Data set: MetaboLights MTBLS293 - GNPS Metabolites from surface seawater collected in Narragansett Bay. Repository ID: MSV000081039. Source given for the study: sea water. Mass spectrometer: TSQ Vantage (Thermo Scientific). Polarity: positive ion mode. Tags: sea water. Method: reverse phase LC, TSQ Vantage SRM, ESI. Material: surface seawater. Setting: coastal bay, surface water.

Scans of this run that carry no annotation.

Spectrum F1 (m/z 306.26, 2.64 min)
144.961	7
216.747	7
253.098	4
264.885	7
288.041	12
288.960	100

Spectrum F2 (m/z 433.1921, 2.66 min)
182.956	5
187.034	5
200.947	4
233.023	38
298.020	39
316.108	25
351.245	4
368.971	35
387.272	3
397.156	85
415.071	100

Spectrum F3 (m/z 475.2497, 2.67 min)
185.986	9
225.836	4
232.079	14
240.108	6
286.182	3
288.271	4
303.079	30
317.149	4
357.402	4
358.055	63
396.169	6
412.124	6
413.330	5
421.292	4
439.203	15
440.125	70
457.176	100
457.691	29
458.267	88

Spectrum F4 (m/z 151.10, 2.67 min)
88.914	100
106.984	12
132.950	64

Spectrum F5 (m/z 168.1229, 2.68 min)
110.986	15
125.928	4
127.918	4
132.842	11
150.955	14
152.032	100

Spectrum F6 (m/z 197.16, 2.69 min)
69.047	6
96.960	4
97.920	4
135.017	26
137.103	5
141.114	7
151.164	22
152.119	14
153.113	4
154.167	4
154.937	10
155.961	26
160.997	24
168.982	5
176.978	3
179.052	100
180.091	21

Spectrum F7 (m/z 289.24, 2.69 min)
130.025	4
143.114	19
144.818	7
154.968	5
165.047	5
172.802	14
189.040	7
195.075	17
200.807	7
202.207	5
211.157	14
225.254	7
229.150	12
231.116	8
242.956	38
245.797	13
247.810	35
250.870	9
254.226	10
255.008	11
257.024	7
261.087	19
261.775	8
266.107	22
270.999	100

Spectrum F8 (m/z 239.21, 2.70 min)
71.927	13
81.005	8
88.051	10
88.956	32
98.042	9
109.110	6
111.023	5
115.949	9
117.003	9
118.903	9
125.964	5
130.938	17
131.974	11
133.105	27
139.961	17
149.009	20
153.074	14
159.085	17
163.087	26
169.005	8
176.109	4
177.036	5
179.028	5
180.961	5
183.040	4
193.031	98
193.910	9
195.133	5
196.978	43
197.839	28
203.106	87
204.198	7
212.820	11
214.990	7
220.997	100
221.741	19

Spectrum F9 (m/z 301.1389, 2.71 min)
166.034	3
176.084	4
194.019	5
207.224	4
213.035	78
226.075	4
238.081	10
242.132	100
243.075	6
252.982	23
256.982	10
265.034	8
283.016	13
284.170	4
286.021	50

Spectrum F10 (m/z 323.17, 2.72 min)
156.051	5
157.122	6
190.786	7
207.119	67
243.974	11
249.056	11
253.205	9
262.935	32
268.148	9
271.079	21
277.122	54
287.074	48
305.270	100
306.143	15
308.225	58
314.154	34
314.682	22
317.209	8

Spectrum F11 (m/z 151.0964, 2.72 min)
88.910	52
89.917	100
107.011	5
107.895	18
110.016	4
110.888	6
124.061	3
133.985	88
134.941	9

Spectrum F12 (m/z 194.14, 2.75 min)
57.906	5
134.956	26
148.139	7
150.966	30
151.968	13
152.836	100
159.180	3
166.082	24
167.111	4
170.902	10
173.803	3
176.003	18
177.099	43
185.136	5

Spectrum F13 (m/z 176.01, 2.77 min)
88.961	12
108.101	8
115.950	4
117.907	8
129.904	21
131.121	16
133.076	8
134.150	12
134.924	36
136.973	5
140.960	6
147.978	4
155.130	5
157.163	3
157.942	100
159.044	30

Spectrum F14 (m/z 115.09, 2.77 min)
55.922	5
68.941	16
71.996	27
72.961	15
87.029	19
88.062	12
94.109	20
96.911	100
97.998	13

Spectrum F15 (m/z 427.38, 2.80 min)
129.031	19
269.010	100
287.055	71
336.777	5
367.032	3
381.183	5
391.090	7
409.199	11
418.143	6

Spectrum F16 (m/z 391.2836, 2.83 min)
148.972	100
149.906	36
166.994	19
167.942	12
278.931	17
279.955	33
339.187	4
343.776	7
355.893	3
374.215	4

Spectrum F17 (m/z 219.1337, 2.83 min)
132.029	60
173.043	100
177.835	5
201.088	91

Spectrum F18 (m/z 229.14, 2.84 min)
82.978	4
111.069	4
129.009	28
146.973	33
150.938	7
169.197	4
183.029	10
187.008	8
187.810	9
193.168	12
201.129	4
211.027	100
211.999	8

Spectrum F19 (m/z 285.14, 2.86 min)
194.926	3
196.998	43
226.049	56
239.161	4
241.046	26
249.068	3
267.093	6
270.089	100

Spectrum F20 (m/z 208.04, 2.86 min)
97.918	5
124.919	3
135.956	5
148.075	10
149.136	18
152.002	12
162.038	3
165.128	3
165.978	27
166.909	100
181.007	8
184.906	49
187.072	13
189.115	7
189.980	32
190.999	19
195.824	29
205.167	14

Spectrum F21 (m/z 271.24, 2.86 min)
126.951	3
139.018	6
141.118	4
146.998	3
154.987	4
157.075	4
187.057	3
196.171	14
198.224	52
198.987	5
214.028	6
215.044	10
216.848	4
225.004	12
225.856	100
228.167	4
229.273	8
229.948	16
232.931	12
235.156	10
239.009	7
242.742	5
253.140	64
254.001	54

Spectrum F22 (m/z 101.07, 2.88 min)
58.946	96
71.962	7
72.964	27
82.970	100
84.015	25

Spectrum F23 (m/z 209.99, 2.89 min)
84.011	4
120.084	3
121.998	4
125.161	7
128.081	4
148.998	12
150.924	4
164.040	14
165.149	4
166.863	11
168.152	8
168.827	100
182.155	4
183.064	9
186.893	9
190.166	6
191.095	20
192.081	18
192.999	52
194.023	52
195.140	10
201.198	11

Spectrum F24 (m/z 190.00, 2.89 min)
59.002	5
63.924	8
80.948	4
106.990	3
107.996	3
129.918	5
134.114	5
136.000	7
143.120	4
144.035	37
145.955	37
148.030	7
148.870	100
160.980	7
162.061	12
163.003	4
167.035	8
171.120	9
171.969	58
172.983	61
175.865	3
178.121	28
181.092	5

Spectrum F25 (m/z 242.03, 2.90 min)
81.024	7
86.965	5
116.119	6
128.062	19
133.178	6
135.148	9
135.909	8
139.006	5
157.045	3
159.036	5
162.998	8
164.207	16
165.210	3
171.117	5
179.979	6
182.105	17
184.115	7
191.081	5
195.910	100
200.839	20
204.067	9
205.260	10
213.953	3
217.817	9
223.177	28
224.015	53
225.159	56

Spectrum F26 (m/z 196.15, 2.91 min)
119.019	3
149.972	5
151.042	9
153.063	4
153.904	4
154.910	100
160.956	14
168.104	4
172.810	7
175.213	4
178.056	9
178.988	17

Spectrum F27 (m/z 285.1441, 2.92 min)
197.089	42
198.010	29
226.129	44
227.069	48
241.053	21
242.075	20
267.201	5
268.149	6
269.147	5
270.116	66
271.107	100

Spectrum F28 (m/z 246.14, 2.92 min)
132.117	3
200.072	14
204.932	4
211.098	5
228.091	72
229.045	100

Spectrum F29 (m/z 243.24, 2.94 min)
187.085	5
197.116	11
198.112	100
199.160	3
201.987	5
204.857	3
211.080	5
212.958	5
215.059	16
224.994	19
225.951	4

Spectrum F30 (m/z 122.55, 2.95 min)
78.956	48
82.102	91
86.063	54
94.123	71
103.920	100
105.975	39
